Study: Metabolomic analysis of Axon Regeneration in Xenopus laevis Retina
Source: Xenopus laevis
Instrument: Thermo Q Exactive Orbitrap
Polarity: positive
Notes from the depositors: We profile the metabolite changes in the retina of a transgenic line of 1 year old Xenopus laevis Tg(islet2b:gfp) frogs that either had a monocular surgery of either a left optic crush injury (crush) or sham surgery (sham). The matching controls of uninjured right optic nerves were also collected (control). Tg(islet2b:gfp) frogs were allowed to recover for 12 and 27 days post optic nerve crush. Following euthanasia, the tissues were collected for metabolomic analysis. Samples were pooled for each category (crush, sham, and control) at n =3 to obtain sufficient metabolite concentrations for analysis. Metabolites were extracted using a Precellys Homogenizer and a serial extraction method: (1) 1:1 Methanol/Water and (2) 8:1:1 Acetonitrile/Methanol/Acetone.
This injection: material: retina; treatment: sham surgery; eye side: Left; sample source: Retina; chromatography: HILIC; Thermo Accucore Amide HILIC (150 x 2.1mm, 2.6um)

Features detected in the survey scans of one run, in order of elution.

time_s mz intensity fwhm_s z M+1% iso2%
882 476.3054 3.5e5 6 - - -
882 140.0680 3.5e5 3 - - -
882 669.4169 3.4e5 6 - - -
882 272.2941 3.4e5 3 - - -
882 472.3622 3.3e5 3 - - -
882 415.3389 3.3e5 7 - - -
882 328.3201 3.3e5 3 - - -
882 370.3670 3.3e5 3 - - -
882 437.2348 3.2e5 6 - - -
882 134.0963 3.0e5 3 - - -
882 322.1344 3.0e5 6 - - -
882 752.5139 3.0e5 9 - - -
882 156.0418 2.9e5 5 - - -
882 243.1828 2.8e5 3 - - -
882 169.1696 2.8e5 6 - - -
882 587.2731 2.7e5 6 - - -
882 326.2530 2.7e5 3 - - -
882 172.1328 2.6e5 3 - - -
882 178.1223 2.6e5 3 - - -
882 169.1332 2.5e5 3 - - -
882 228.2317 2.5e5 3 - - -
882 294.2785 2.5e5 3 - - -
882 320.2941 2.4e5 3 - - -
882 242.2473 2.4e5 3 - - -
882 354.2839 2.4e5 3 - - -
882 511.0845 2.4e5 6 - - -
882 474.2908 2.4e5 3 - - -
882 465.2604 2.3e5 3 - - -
882 221.1856 2.2e5 3 - - -
882 516.3884 2.2e5 3 - - -
882 329.1926 2.1e5 3 - - -
882 541.2609 2.0e5 3 - - -
882 114.1045 2.0e5 3 - - -
882 407.0490 1.7e5 3 - - -
882 164.1431 1.7e5 9 - - -
882 817.4686 1.6e5 9 - - -
882 216.1591 1.4e5 3 - - -
882 183.1755 1.4e5 8 - - -
884 87.6989 4.8e5 4 - - -
884 993.2766 3.4e5 6 - - -
884 87.7013 3.0e5 3 - - -
884 87.6983 2.8e5 6 - - -
884 87.6995 2.7e5 4 - - -
884 91.8624 2.4e5 6 - - -
884 87.6969 2.3e5 7 - - -
884 634.6474 1.9e5 4 - - -
884 87.6976 1.8e5 9 - - -
886 87.0921 1.3e6 6 - - -
886 102.1279 1.1e6 4 - - -
886 115.1230 6.5e5 5 - - -
886 121.0162 4.4e5 5 - - -
886 84.0642 1.6e5 12 - - -
890 215.1249 4.7e5 5 - - -
890 119.1179 3.3e5 6 - - -
890 240.1799 3.1e5 5 - - -
890 118.0862 2.3e5 5 - - -
890 205.1906 2.2e5 6 - - -
890 250.2006 1.6e5 5 - - -
898 105.0425 8.1e5 4 - - -
898 113.1073 6.6e5 6 - - -
898 102.1279 2.6e5 4 - - -
898 83.0608 2.3e5 4 - - -
